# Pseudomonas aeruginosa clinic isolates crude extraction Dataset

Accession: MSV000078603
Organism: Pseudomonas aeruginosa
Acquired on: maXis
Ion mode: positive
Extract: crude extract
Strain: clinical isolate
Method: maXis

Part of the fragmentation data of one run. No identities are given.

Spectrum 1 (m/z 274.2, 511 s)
-----
159.1  193;
171.8  138;
172.1  183;
175.1  518;
178.9  132;
201.1  132;
224.9  147;
231.4  127;
272.2  733;
274.2  999
-----

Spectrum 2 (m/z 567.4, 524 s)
-----
226.9  248;
235.1  111;
277.2  999;
278.2  310;
279.2  141;
327.2  899;
328.2  96;
329.2  128;
390.8  96;
567.4  107
-----

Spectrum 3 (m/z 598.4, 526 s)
-----
165.1  176;
197.0  140;
226.9  147;
241.1  159;
328.2  138;
528.5  135;
535.2  142;
538.5  150;
595.4  154;
598.4  999
-----

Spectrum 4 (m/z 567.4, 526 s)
-----
159.0  155;
226.9  287;
257.7  137;
277.2  999;
278.2  269;
279.2  153;
290.2  143;
327.2  899;
328.2  289;
567.4  247
-----

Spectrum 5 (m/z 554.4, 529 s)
-----
124.1  71;
127.1  62;
233.1  62;
288.2  57;
288.9  62;
289.9  64;
551.3  255;
552.3  273;
554.4  999;
554.5  91
-----

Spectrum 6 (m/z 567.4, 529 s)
-----
57.0  74;
159.0  108;
226.9  193;
232.4  80;
277.2  999;
278.2  217;
279.2  151;
327.1  638;
328.2  172;
329.2  106
-----

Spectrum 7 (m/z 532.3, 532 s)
-----
166.1  55;
200.7  51;
301.2  54;
415.9  53;
456.0  52;
463.3  75;
525.3  52;
529.3  56;
532.2  60;
532.3  999
-----

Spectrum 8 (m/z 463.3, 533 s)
-----
123.2  120;
194.1  129;
199.1  137;
288.0  123;
351.2  204;
353.2  133;
353.9  127;
377.8  120;
406.9  137;
463.3  999
-----

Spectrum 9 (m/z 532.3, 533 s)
-----
107.9  184;
166.1  349;
297.1  155;
327.2  146;
329.2  165;
452.8  146;
465.3  205;
529.3  160;
529.8  195;
532.3  999
-----

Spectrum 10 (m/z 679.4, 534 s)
-----
184.1  89;
226.9  87;
327.2  95;
423.2  130;
492.3  144;
537.5  87;
538.5  110;
560.2  98;
677.4  158;
679.4  999
-----

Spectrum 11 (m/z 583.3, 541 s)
-----
152.1  65;
253.1  66;
260.2  100;
269.0  63;
298.1  61;
329.2  115;
401.2  75;
494.8  65;
560.2  62;
583.3  999
-----

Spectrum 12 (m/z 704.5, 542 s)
-----
97.3  74;
108.0  67;
117.2  68;
226.9  132;
239.2  68;
477.3  162;
562.4  68;
563.5  999;
564.5  378;
565.5  96
-----

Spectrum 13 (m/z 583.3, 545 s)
-----
177.2  127;
230.8  130;
253.0  130;
282.1  177;
330.9  253;
331.8  127;
382.8  148;
420.0  134;
581.4  125;
583.3  999
-----

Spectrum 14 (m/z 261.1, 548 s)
-----
51.6  41;
145.5  45;
146.1  93;
147.1  94;
174.0  52;
175.1  999;
176.1  170;
188.1  250;
261.1  64;
261.2  236
-----

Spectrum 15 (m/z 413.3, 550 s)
-----
171.0  341;
189.0  647;
189.9  99;
190.0  140;
301.1  999;
302.1  135;
319.2  114;
353.9  102;
413.1  114;
413.3  517
-----

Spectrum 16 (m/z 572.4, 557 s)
-----
248.1  234;
266.1  152;
267.1  52;
279.2  68;
400.2  144;
460.3  178;
461.3  68;
512.4  181;
513.4  67;
572.4  999
-----

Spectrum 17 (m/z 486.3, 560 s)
-----
211.1  64;
226.9  74;
240.9  79;
262.1  92;
268.6  69;
374.2  384;
375.2  138;
421.4  72;
464.6  67;
486.3  999
-----

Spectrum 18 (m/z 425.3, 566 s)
-----
95.0  179;
173.1  146;
222.9  158;
223.9  243;
240.9  186;
241.9  222;
342.8  140;
346.6  140;
348.9  148;
425.4  999
-----

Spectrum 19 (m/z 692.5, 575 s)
-----
137.1  46;
226.9  48;
239.2  59;
282.3  69;
311.3  48;
551.5  999;
552.5  283;
553.5  86;
690.4  51;
692.4  70
-----

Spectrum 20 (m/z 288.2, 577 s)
-----
146.1  56;
175.1  551;
176.1  45;
186.0  315;
187.1  86;
188.1  137;
189.1  107;
201.1  55;
286.2  120;
288.2  999
-----

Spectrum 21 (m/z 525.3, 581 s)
-----
159.9  122;
235.2  125;
260.2  117;
264.2  138;
285.1  999;
286.1  153;
313.2  746;
314.2  337;
322.9  117;
525.3  310
-----

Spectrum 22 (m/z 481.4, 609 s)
-----
198.7  143;
263.2  999;
264.2  203;
278.1  134;
313.2  455;
314.2  209;
343.2  143;
478.4  134;
481.3  182;
481.4  947
-----

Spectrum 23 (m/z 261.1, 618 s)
-----
122.6  86;
146.1  107;
147.1  117;
175.1  999;
176.1  205;
188.1  155;
245.1  104;
248.1  105;
261.1  257;
261.2  119
-----

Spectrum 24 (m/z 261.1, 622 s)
-----
130.1  95;
146.1  78;
147.1  99;
175.1  999;
176.1  272;
187.1  84;
188.1  248;
189.1  86;
261.1  97;
261.2  285
-----

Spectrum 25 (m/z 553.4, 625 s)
-----
263.2  91;
264.2  23;
312.2  21;
313.2  999;
314.2  185;
315.2  82;
550.6  20;
551.3  53;
553.4  212
-----

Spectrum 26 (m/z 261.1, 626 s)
-----
105.2  65;
140.4  65;
146.1  96;
147.1  146;
175.1  999;
176.1  140;
188.1  84;
257.9  63;
261.1  225;
261.2  126
-----

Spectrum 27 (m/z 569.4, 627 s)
-----
91.0  35;
159.0  103;
160.0  19;
226.9  210;
227.9  14;
327.2  15;
390.8  13;
401.2  22;
566.4  22;
569.4  999
-----

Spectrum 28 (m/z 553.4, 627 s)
-----
237.0  22;
263.2  65;
264.2  26;
312.2  35;
313.2  999;
314.2  217;
315.2  82;
551.3  28;
553.3  26;
553.4  210
-----

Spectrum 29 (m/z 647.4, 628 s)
-----
211.1  100;
226.9  163;
308.9  46;
308.9  52;
325.0  45;
398.9  52;
466.8  49;
488.8  46;
535.3  142;
647.4  999
-----

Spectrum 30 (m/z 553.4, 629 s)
-----
152.2  23;
226.9  24;
263.2  72;
264.2  26;
312.2  33;
313.2  999;
314.2  131;
315.2  46;
551.3  47;
553.4  196
-----

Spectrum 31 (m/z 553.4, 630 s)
-----
63.6  34;
159.0  35;
216.9  39;
263.2  115;
268.3  34;
313.2  999;
314.2  192;
315.2  48;
550.6  45;
553.4  212
-----

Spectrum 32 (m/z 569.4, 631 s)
-----
159.0  350;
226.9  999;
228.0  82;
260.2  60;
277.2  63;
310.1  63;
313.2  154;
327.2  199;
362.9  76;
569.4  903
-----

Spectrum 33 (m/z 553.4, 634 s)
-----
216.9  56;
296.2  64;
311.1  49;
312.2  52;
313.2  999;
314.2  333;
315.2  122;
370.1  49;
551.3  81;
553.4  300
-----

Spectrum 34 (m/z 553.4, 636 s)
-----
265.2  45;
294.2  45;
313.2  999;
314.2  317;
314.6  54;
315.2  102;
546.9  51;
551.3  67;
551.6  51;
553.4  314
-----

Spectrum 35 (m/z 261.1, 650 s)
-----
45.5  100;
60.3  96;
121.2  96;
147.1  105;
158.1  142;
175.1  999;
176.1  213;
188.1  257;
261.1  157;
261.2  256
-----

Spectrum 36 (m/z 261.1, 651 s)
-----
124.6  132;
136.3  116;
146.1  159;
147.1  227;
175.1  999;
176.1  219;
188.1  129;
189.1  177;
261.1  236;
261.2  603
-----

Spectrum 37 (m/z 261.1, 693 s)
-----
83.3  81;
130.1  100;
146.1  106;
147.1  117;
175.1  999;
176.1  152;
188.1  259;
245.1  127;
261.1  216;
261.2  159
-----

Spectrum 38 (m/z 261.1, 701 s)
-----
68.1  124;
134.1  201;
158.1  120;
160.6  120;
172.1  118;
175.1  999;
188.1  256;
233.1  124;
261.1  187;
261.2  362
-----

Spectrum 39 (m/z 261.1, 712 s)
-----
93.1  103;
101.8  82;
101.8  82;
147.1  173;
175.1  999;
176.1  180;
188.1  115;
247.1  115;
261.1  137;
261.2  164
-----

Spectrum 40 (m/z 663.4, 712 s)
-----
226.9  276;
327.2  176;
495.3  799;
496.3  384;
551.3  999;
552.3  454;
553.3  210;
607.4  815;
608.4  240;
609.4  156
-----

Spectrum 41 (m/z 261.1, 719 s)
-----
146.1  328;
147.1  467;
168.8  195;
175.1  999;
176.1  298;
188.1  193;
247.1  221;
248.1  294;
261.1  319;
261.2  604
-----

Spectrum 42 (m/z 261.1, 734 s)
-----
53.3  137;
130.8  129;
146.1  247;
175.1  999;
176.1  164;
188.1  315;
189.1  266;
222.1  143;
261.1  231;
261.2  164
-----

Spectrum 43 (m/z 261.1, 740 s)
-----
105.0  121;
147.1  188;
175.1  999;
176.1  170;
177.1  205;
188.1  161;
253.9  138;
254.1  134;
261.1  463;
261.2  257
-----

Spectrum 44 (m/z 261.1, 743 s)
-----
68.2  97;
147.1  152;
175.1  999;
176.1  135;
188.1  298;
189.1  113;
246.1  105;
248.1  116;
261.1  301;
261.2  198
-----

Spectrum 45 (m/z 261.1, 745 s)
-----
72.8  142;
120.1  142;
146.1  249;
147.1  287;
175.1  999;
188.1  255;
245.1  174;
248.1  166;
261.1  303;
261.2  436
-----

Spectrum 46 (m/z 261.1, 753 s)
-----
104.5  203;
146.1  255;
147.1  419;
175.1  999;
176.1  383;
188.1  325;
246.1  255;
248.1  294;
261.1  413;
261.2  505
-----

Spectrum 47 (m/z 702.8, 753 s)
-----
85.1  30;
138.2  29;
159.0  72;
168.7  31;
226.9  999;
227.9  72;
294.9  118;
362.9  410;
430.9  102;
498.9  34
-----

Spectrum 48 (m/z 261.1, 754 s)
-----
94.4  71;
102.8  72;
146.1  89;
147.1  158;
175.1  999;
176.1  102;
186.9  76;
188.1  213;
261.1  170;
261.2  209
-----

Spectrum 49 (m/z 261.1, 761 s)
-----
99.2  125;
130.1  118;
133.1  121;
147.1  261;
175.1  999;
176.1  275;
188.1  145;
245.1  184;
261.1  119;
261.2  173
-----

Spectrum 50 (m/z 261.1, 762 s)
-----
118.6  123;
169.2  140;
175.1  999;
176.1  289;
188.1  218;
197.2  125;
233.1  122;
249.1  128;
261.1  363;
261.2  265
-----

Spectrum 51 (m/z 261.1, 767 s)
-----
147.1  304;
175.1  999;
176.1  453;
189.1  204;
200.1  145;
246.1  224;
247.2  195;
248.1  451;
261.1  451;
261.2  419
-----

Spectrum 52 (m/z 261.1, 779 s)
-----
78.1  137;
98.3  148;
146.1  132;
159.1  148;
174.0  166;
175.1  999;
176.1  258;
200.1  173;
261.1  552;
261.2  348
-----

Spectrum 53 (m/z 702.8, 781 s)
-----
91.0  34;
159.0  99;
226.9  999;
227.9  56;
229.0  26;
294.9  67;
362.9  189;
363.9  38;
430.9  131;
700.5  30
-----

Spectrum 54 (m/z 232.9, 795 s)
-----
96.9  357;
112.9  190;
140.9  491;
158.9  999;
176.9  178;
177.9  134;
182.9  137;
186.9  146;
191.9  169;
212.9  204
-----

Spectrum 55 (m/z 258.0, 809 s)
-----
194.9  280;
196.9  218;
198.9  483;
200.9  757;
216.9  282;
218.9  475;
234.9  999;
237.9  221;
252.9  250;
255.0  277
-----

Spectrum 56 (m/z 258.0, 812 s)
-----
175.1  344;
198.9  261;
200.9  400;
201.9  195;
216.9  451;
218.9  999;
231.9  197;
234.9  331;
236.9  578;
252.9  256
-----

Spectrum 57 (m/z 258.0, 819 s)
-----
158.9  320;
198.9  382;
200.9  485;
208.9  253;
217.9  281;
218.9  372;
234.9  999;
235.9  390;
236.9  805;
254.9  266
-----

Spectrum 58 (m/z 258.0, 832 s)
-----
155.6  215;
158.9  285;
198.9  666;
200.9  805;
216.9  524;
218.9  705;
234.9  796;
235.9  224;
236.9  999;
252.9  497
-----

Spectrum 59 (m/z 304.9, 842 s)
-----
120.7  210;
211.1  201;
217.9  218;
227.9  574;
237.9  566;
245.9  762;
259.9  201;
263.9  999;
264.9  378;
265.9  346
-----
